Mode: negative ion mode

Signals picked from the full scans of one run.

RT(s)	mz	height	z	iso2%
725	208.866	6.1e0	-	-
726	129.929	1.1e1	-	-
726	252.839	8.1e0	-	-
726	444.708	7.1e0	-	-
726	128.923	4.1e0	-	-
727	270.854	2.6e1	-	-
727	342.841	2.4e1	-	-
727	459.762	1.6e1	-	-
729	144.887	2.8e1	-	-
729	262.806	2.3e1	-	-
729	101.930	1.3e1	-	-
730	240.855	2.3e1	-	-
730	259.807	1.8e1	-	-
731	137.005	2.5e1	-	-
731	304.778	2.0e1	-	-
731	322.739	1.8e1	-	-
731	204.883	1.5e1	-	-
731	118.925	1.2e1	-	-
731	214.825	1.1e1	-	-
732	485.264	2.1e1	-	-
732	104.927	1.7e1	-	-
732	308.771	1.4e1	-	-
732	206.870	1.3e1	-	-
732	321.758	1.1e1	-	-
732	243.809	8.1e0	-	-
733	719.542	9.1e0	-	-
734	140.893	2.2e1	-	-
734	198.885	1.3e1	-	-
734	180.932	1.3e1	-	-
735	144.918	9.2e0	-	-
735	184.892	9.1e0	-	-
736	340.851	3.3e1	-	-
736	148.895	1.8e1	-	-
736	410.722	7.1e0	-	-
737	102.931	3.1e1	-	-
737	102.960	2.1e1	-	-
737	163.883	1.3e1	-	-
737	174.893	1.2e1	-	-
737	401.799	1.0e1	-	-
737	538.711	9.1e0	-	-
738	174.858	3.8e1	-	-
738	160.929	1.4e1	-	-
738	265.138	1.2e1	-	-
738	123.964	9.1e0	-	-
738	405.703	9.1e0	-	-
738	410.722	7.1e0	-	-
738	593.149	6.1e0	-	-
739	190.880	2.1e1	-	-
739	192.923	1.1e1	-	-
740	270.856	2.7e1	-	-
740	142.892	1.5e1	-	-
740	136.890	1.1e1	-	-
741	146.892	2.3e1	-	-
741	302.780	1.4e1	-	-
741	318.750	1.4e1	-	-
741	643.628	5.1e0	-	-
742	112.980	1.1e1	-	-
743	140.895	1.8e1	-	-
743	529.705	1.5e1	-	-
743	259.808	1.3e1	-	-
743	208.860	1.1e1	-	-
743	430.789	1.0e1	-	-
743	540.701	9.1e0	-	-
744	202.888	3.1e1	-	-
744	676.593	9.1e0	-	-
744	586.622	8.8e0	-	-
744	593.166	7.1e0	-	-
744	464.710	7.1e0	-	-
745	143.889	1.5e1	-	-
745	304.772	1.3e1	-	-
745	401.792	1.0e1	-	-
746	199.850	8.1e0	-	-
747	238.852	1.5e1	-	-
747	184.893	1.1e1	-	-
747	491.727	7.1e0	-	-
748	344.851	2.4e1	-	-
748	198.894	1.5e1	-	-
749	201.882	2.3e1	-	-
749	320.743	2.0e1	-	-
749	143.893	1.6e1	-	-
749	220.823	1.5e1	-	-
749	303.774	1.2e1	-	-
749	556.638	1.1e1	-	-
749	134.885	1.0e1	-	-
750	429.790	2.2e1	-	-
751	146.893	3.1e1	-	-
751	485.271	1.9e1	-	-
751	416.774	6.1e0	-	-
752	542.706	1.2e1	-	-
752	160.929	1.0e1	-	-
752	736.574	9.9e0	-	-
753	533.701	1.1e1	-	-
754	326.826	8.1e0	-	-
754	126.904	7.1e0	-	-
755	262.806	1.7e1	-	-
756	259.813	1.2e1	-	-
756	129.934	6.1e0	-	-
757	118.921	1.8e1	-	-
757	264.811	1.6e1	-	-
757	127.925	9.1e0	-	-
757	190.922	5.4e0	-	-
758	144.890	3.0e1	-	-
758	190.881	2.3e1	-	-
758	256.827	2.1e1	-	-
758	651.643	6.7e0	-	-
758	740.515	6.1e0	-	-
759	176.848	3.2e1	-	-
759	252.851	8.1e0	-	-
759	158.935	7.1e0	-	-
759	113.922	6.1e0	-	-
760	102.933	3.0e1	-	-
760	148.894	1.3e1	-	-
760	186.884	1.1e1	-	-
760	316.862	1.0e1	-	-
760	114.934	7.1e0	-	-
761	246.850	1.6e1	-	-
761	102.963	1.6e1	-	-
761	418.778	1.5e1	-	-
761	390.795	9.2e0	-	-
761	593.131	7.1e0	-	-
761	142.941	6.0e0	-	-
762	342.839	2.3e1	-	-
762	201.890	2.0e1	-	-
762	198.890	2.0e1	-	-
762	178.845	1.4e1	-	-
763	240.859	2.3e1	-	-
763	137.004	1.8e1	-	-
763	160.928	1.2e1	-	-
763	126.898	7.1e0	-	-
764	340.844	2.4e1	-	-
764	199.844	5.7e0	-	-
765	204.878	1.7e1	-	-
765	318.753	1.4e1	-	-
765	134.889	1.3e1	-	-
765	180.935	1.3e1	-	-
765	145.894	1.2e1	-	-
765	538.729	9.1e0	-	-
766	176.854	2.4e1	-	-
766	531.703	1.5e1	-	-
766	301.783	1.1e1	-	-
766	182.929	6.1e0	-	-
766	665.536	6.1e0	-	-
767	148.895	1.6e1	-	-
767	189.844	1.2e1	-	-
768	638.684	1.2e1	-	-
768	138.881	8.1e0	-	-
769	143.892	1.8e1	-	-
769	324.781	7.3e0	-	-
770	101.964	2.2e1	-	-
770	270.856	2.0e1	-	-
770	198.886	1.3e1	-	-
770	264.901	8.1e0	-	-
771	418.786	1.5e1	-	-
771	265.135	8.1e0	-	-
771	259.863	6.1e0	-	-
772	346.814	1.6e1	-	-
772	531.693	1.4e1	-	-
772	204.884	1.3e1	-	-
772	260.809	1.2e1	-	-
772	492.771	1.2e1	-	-
772	158.934	1.1e1	-	-
773	146.892	2.9e1	-	-
773	140.894	2.6e1	-	-
773	142.884	1.7e1	-	-
773	262.812	1.3e1	-	-
773	104.925	1.3e1	-	-
773	457.785	1.1e1	-	-
773	101.925	9.2e0	-	-
773	303.769	9.1e0	-	-
773	613.600	4.1e0	-	-
774	311.159	2.6e1	-	-
774	252.848	7.1e0	-	-
775	238.860	1.2e1	-	-
776	136.888	1.3e1	-	-
776	622.601	9.0e0	-	-
776	127.928	8.1e0	-	-
777	344.849	2.5e1	-	-
777	126.901	6.1e0	-	-
777	183.007	5.1e0	-	-
779	146.896	3.2e1	-	-
779	242.852	1.8e1	-	-
779	113.924	8.6e0	-	-
780	270.859	1.9e1	-	-
781	145.897	1.7e1	-	-
781	834.485	1.5e1	-	-
781	206.871	1.4e1	-	-
782	134.890	1.5e1	-	-
782	158.930	9.1e0	-	-
783	344.842	3.3e1	-	-
784	201.884	3.4e1	-	-
784	429.794	1.8e1	-	-
784	102.961	1.7e1	-	-
784	166.875	1.5e1	-	-
784	129.927	1.1e1	-	-
785	418.772	1.6e1	-	-
785	188.880	1.3e1	-	-
785	180.931	1.3e1	-	-
785	296.862	8.1e0	-	-
786	117.923	2.6e1	-	-
786	208.865	1.5e1	-	-
